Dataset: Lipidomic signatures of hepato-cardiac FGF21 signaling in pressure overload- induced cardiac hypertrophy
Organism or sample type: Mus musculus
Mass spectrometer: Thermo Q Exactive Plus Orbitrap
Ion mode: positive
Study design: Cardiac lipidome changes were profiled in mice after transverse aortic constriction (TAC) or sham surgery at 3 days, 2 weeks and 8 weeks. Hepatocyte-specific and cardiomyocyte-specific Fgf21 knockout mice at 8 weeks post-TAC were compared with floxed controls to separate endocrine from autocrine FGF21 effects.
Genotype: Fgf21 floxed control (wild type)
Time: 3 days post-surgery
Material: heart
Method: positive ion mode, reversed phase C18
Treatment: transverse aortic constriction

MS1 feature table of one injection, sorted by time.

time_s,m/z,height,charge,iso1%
584,376.232,9.4e4,-,-
584,388.268,8.3e4,-,-
584,267.158,7.4e4,-,-
585,844.636,2.0e5,-,-
585,798.597,1.9e5,-,-
585,194.374,1.6e5,-,-
585,732.609,1.6e5,-,-
585,732.589,1.1e5,-,-
585,629.513,9.9e4,-,-
585,630.544,9.6e4,-,-
585,194.501,9.2e4,-,-
585,404.263,7.8e4,-,-
585,194.495,7.8e4,-,-
585,567.729,7.5e4,-,-
585,244.190,6.9e4,-,-
585,851.607,4.4e5,-,-
585,776.616,2.9e5,-,-
585,627.506,2.4e5,-,-
585,631.566,2.3e5,1,36
585,628.501,1.8e5,-,-
585,531.900,1.7e5,-,-
585,743.580,1.3e5,-,-
585,222.112,1.1e5,-,-
585,194.499,7.7e4,-,-
585,639.659,7.2e4,-,-
587,834.584,1.4e6,-,-
587,792.587,6.0e5,1,62
587,537.535,5.9e5,-,-
587,907.671,3.1e5,-,-
587,831.574,2.5e5,-,-
587,869.652,2.0e5,1,50
587,839.627,2.0e5,-,-
587,783.635,2.0e5,-,-
587,883.689,2.0e5,-,-
587,759.638,1.9e5,-,-
587,769.246,1.5e5,-,-
587,703.575,1.3e5,-,-
587,715.548,1.1e5,-,-
587,201.773,1.0e5,-,-
587,153.091,9.3e4,-,-
587,286.310,8.6e4,-,-
588,764.561,1.3e6,1,45
588,869.673,1.2e6,1,66
588,771.619,4.5e5,1,33
588,167.154,4.5e5,-,-
588,192.262,2.4e5,-,-
588,732.610,1.9e5,-,-
588,831.572,1.9e5,-,-
588,288.180,8.7e4,-,-
588,516.331,8.0e4,-,-
588,165.146,7.3e4,-,-
588,446.310,7.0e4,-,-
589,790.573,6.8e5,1,54
589,874.631,4.9e5,1,59
589,751.547,1.4e5,-,-
589,759.610,1.3e5,-,-
589,767.846,1.0e5,-,-
589,732.553,9.9e4,-,-
589,629.501,9.0e4,-,-
589,737.579,8.6e4,-,-
589,392.287,7.7e4,-,-
589,614.483,7.3e4,-,-
590,855.657,1.9e6,1,52
590,906.669,5.4e5,-,-
590,855.638,2.8e5,-,-
590,892.652,2.3e5,1,56
590,826.605,1.7e5,-,-
590,341.304,1.6e5,-,-
590,192.260,1.2e5,-,-
590,767.856,1.1e5,-,-
590,274.164,1.1e5,-,-
590,334.185,7.4e4,-,-
591,777.646,5.7e5,1,58
591,1486.120,5.4e5,1,66
591,327.008,8.2e4,-,-
592,758.606,2.9e5,-,-
592,813.581,1.7e5,-,-
592,816.589,9.9e4,-,-
592,219.138,8.3e4,-,-
593,835.587,7.7e5,-,-
593,628.505,1.5e5,-,-
593,806.508,1.4e5,-,-
593,803.663,1.4e5,-,-
593,825.471,9.8e4,-,-
593,240.243,9.4e4,-,-
593,653.519,9.3e4,-,-
593,269.247,7.5e4,-,-
593,653.551,3.7e5,1,43
593,540.535,2.9e5,1,39
593,805.593,1.2e5,-,-
593,668.619,8.5e4,-,-
593,376.269,7.0e4,-,-
595,881.672,2.8e5,1,56
595,895.690,1.5e5,-,-
595,756.553,8.7e4,-,-
595,846.659,8.6e4,-,-
595,269.211,7.8e4,-,-
595,372.274,6.8e4,-,-
596,348.237,1.0e5,-,-
596,320.206,7.9e4,-,-
